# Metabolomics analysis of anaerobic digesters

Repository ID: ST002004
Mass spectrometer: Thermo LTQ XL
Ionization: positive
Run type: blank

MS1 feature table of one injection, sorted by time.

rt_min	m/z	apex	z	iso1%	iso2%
21.21	286.125	1.7e4	-	-	-
21.21	118.086	1.3e4	-	-	-
21.21	81.988	1.3e4	-	-	-
21.23	60.044	3.3e5	-	-	-
21.23	200.996	9.6e3	-	-	-
21.24	164.100	2.9e4	-	-	-
21.24	235.944	9.7e3	-	-	-
21.26	146.099	2.2e4	-	-	-
21.27	123.091	2.3e5	-	-	-
21.27	166.114	2.4e4	-	-	-
21.27	234.945	1.2e4	-	-	-
21.27	222.152	9.2e3	-	-	-
21.29	286.128	1.7e4	-	-	-
21.30	164.106	1.5e5	-	-	-
21.30	286.107	4.1e4	-	-	-
21.30	59.059	1.6e4	-	-	-
21.30	193.143	9.5e3	-	-	-
21.30	270.094	9.1e3	-	-	-
21.30	266.157	8.4e3	-	-	-
21.32	79.989	2.7e5	-	-	-
21.32	288.117	2.8e4	-	-	-
21.32	124.087	1.8e4	-	-	-
21.32	214.084	1.1e4	-	-	-
21.32	157.974	8.2e3	-	-	-
21.33	325.073	4.3e4	-	-	-
21.33	164.135	8.8e3	-	-	-
21.35	195.122	8.0e3	-	-	-
21.36	123.091	2.6e5	-	-	-
21.39	268.097	3.6e4	-	-	-
21.39	193.144	9.7e3	-	-	-
21.41	553.208	1.9e4	-	-	-
21.41	289.113	1.6e4	-	-	-
21.41	147.097	8.3e3	-	-	-
21.44	164.139	1.5e4	-	-	-
21.45	325.068	1.6e4	-	-	-
21.45	130.058	9.9e3	-	-	-
21.47	164.140	1.9e4	-	-	-
21.47	112.896	8.6e3	-	-	-
21.48	114.091	2.1e4	-	-	-
21.48	286.102	1.9e4	-	-	-
